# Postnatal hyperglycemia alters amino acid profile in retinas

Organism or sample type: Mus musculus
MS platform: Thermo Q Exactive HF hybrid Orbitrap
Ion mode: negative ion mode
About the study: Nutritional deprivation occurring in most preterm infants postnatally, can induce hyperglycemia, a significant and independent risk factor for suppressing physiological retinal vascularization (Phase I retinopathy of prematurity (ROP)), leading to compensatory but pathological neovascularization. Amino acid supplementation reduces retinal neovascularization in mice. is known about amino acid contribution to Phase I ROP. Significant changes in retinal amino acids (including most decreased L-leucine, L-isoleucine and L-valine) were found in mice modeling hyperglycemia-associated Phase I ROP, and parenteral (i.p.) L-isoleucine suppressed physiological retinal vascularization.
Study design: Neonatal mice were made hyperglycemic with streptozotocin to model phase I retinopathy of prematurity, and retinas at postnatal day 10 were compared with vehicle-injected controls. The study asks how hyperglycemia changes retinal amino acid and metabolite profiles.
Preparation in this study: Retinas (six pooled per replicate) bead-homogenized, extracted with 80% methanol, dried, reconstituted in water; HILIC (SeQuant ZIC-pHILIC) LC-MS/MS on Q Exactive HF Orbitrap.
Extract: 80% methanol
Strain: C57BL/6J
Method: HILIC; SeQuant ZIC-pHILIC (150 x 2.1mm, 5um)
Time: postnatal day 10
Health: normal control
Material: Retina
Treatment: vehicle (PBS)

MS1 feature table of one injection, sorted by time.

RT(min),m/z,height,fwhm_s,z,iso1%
8.69,154.086,3.4e4,45,-,-
8.69,159.067,2.9e4,21,-,-
8.69,175.062,2.5e4,24,-,-
8.69,324.007,2.5e4,16,-,-
8.69,364.052,2.2e4,31,-,-
8.71,150.008,8.9e4,9,-,-
8.71,234.024,8.3e4,20,1,8
8.71,125.034,2.0e4,27,-,-
8.73,85.028,1.4e5,45,-,-
8.73,205.999,3.9e4,19,-,-
8.73,345.023,2.8e4,17,-,-
8.73,245.992,2.0e4,22,-,-
8.73,518.087,2.0e4,15,-,-
8.73,256.006,1.8e4,25,-,-
8.75,212.016,1.3e5,25,-,-
8.75,150.075,6.5e4,12,-,-
8.75,367.037,3.5e4,20,-,-
8.75,190.972,3.4e4,20,-,-
8.75,94.996,3.3e4,17,-,-
8.75,91.039,2.5e4,13,-,-
8.75,128.992,2.2e4,23,-,-
8.75,252.009,1.9e4,23,-,-
8.77,191.067,3.1e4,12,-,-
8.77,157.051,2.7e4,23,-,-
8.77,277.988,2.7e4,23,-,-
8.79,89.038,3.4e4,30,-,-
8.79,129.045,2.1e4,20,-,-
8.82,300.039,6.3e4,23,-,-
8.82,179.034,5.9e4,19,-,-
8.84,96.976,9.6e4,22,-,-
8.84,433.133,7.9e4,12,1,16
8.84,128.071,7.8e4,16,1,8
8.84,455.116,7.3e4,12,1,18
8.84,477.097,3.5e4,10,1,17
8.84,171.067,2.6e4,10,-,-
8.84,143.045,2.1e4,19,-,-
8.86,76.969,1.2e5,160,-,-
8.86,233.077,4.3e4,15,-,-
8.86,174.954,2.8e4,44,-,-
8.86,116.048,1.9e4,6,-,-
8.89,173.956,3.7e4,88,1,20
8.89,93.018,3.2e4,8,-,-
8.89,152.001,2.6e4,14,-,-
8.89,410.030,1.9e4,14,-,-
8.91,344.059,7.6e4,28,-,-
8.91,94.996,3.7e4,50,-,-
8.93,311.037,6.7e4,15,-,-
8.93,240.054,5.5e4,22,-,-
8.93,163.062,4.7e4,18,-,-
8.93,91.039,2.5e4,7,-,-
8.96,609.140,3.9e4,23,1,25
8.96,456.101,2.7e4,23,-,-
8.98,281.998,1.1e5,18,1,10
8.98,94.962,3.7e4,21,-,-
8.98,89.008,3.1e4,9,-,-
8.98,381.031,2.9e4,48,-,-
8.98,155.014,2.0e4,16,-,-
8.98,94.992,1.8e4,129,-,-
8.98,179.012,1.7e4,17,-,-
9.00,154.946,5.2e4,83,-,-
9.00,308.098,3.8e4,15,-,-
9.00,892.233,2.1e4,19,1,43
9.02,587.158,1.6e5,22,1,22
9.02,95.979,1.6e5,242,-,-
9.02,366.066,1.1e5,25,1,14
9.02,371.083,1.1e5,15,-,-
9.02,848.269,7.3e4,15,1,39
9.02,345.080,5.0e4,26,1,17
9.02,198.979,4.9e4,15,1,11
9.02,870.251,4.1e4,18,1,36
9.02,116.093,3.7e4,15,-,-
9.02,338.042,2.9e4,22,-,-
9.02,91.039,2.4e4,45,-,-
9.02,121.081,2.1e4,16,-,-
9.02,474.111,1.9e4,25,-,-
9.02,132.029,1.7e4,15,-,-
9.05,96.976,9.5e4,11,-,-
9.09,105.018,8.6e4,16,-,-
9.09,119.034,5.4e4,16,-,-
9.09,462.148,3.3e4,14,-,-
9.09,143.034,2.7e4,22,-,-
9.09,372.086,1.8e4,11,-,-
9.09,179.099,1.7e4,13,-,-
9.13,103.998,9.2e4,216,-,-
9.13,282.168,8.2e4,19,-,-
9.13,93.018,3.9e4,81,-,-
9.13,341.072,3.5e4,15,-,-
9.16,88.039,9.4e4,17,-,-
9.16,131.045,5.0e4,13,-,-
9.16,89.008,3.1e4,13,-,-
9.16,145.061,2.0e4,16,-,-
9.16,472.096,1.8e4,25,-,-
9.18,277.086,9.4e4,14,1,13
9.18,212.023,7.4e4,14,-,-
9.18,114.033,4.2e4,16,-,-
9.18,419.130,2.8e4,12,-,-
9.18,254.033,2.8e4,18,-,-
9.18,305.063,1.7e4,16,-,-
9.21,114.077,5.1e4,13,-,-
9.21,306.083,4.4e4,15,1,14
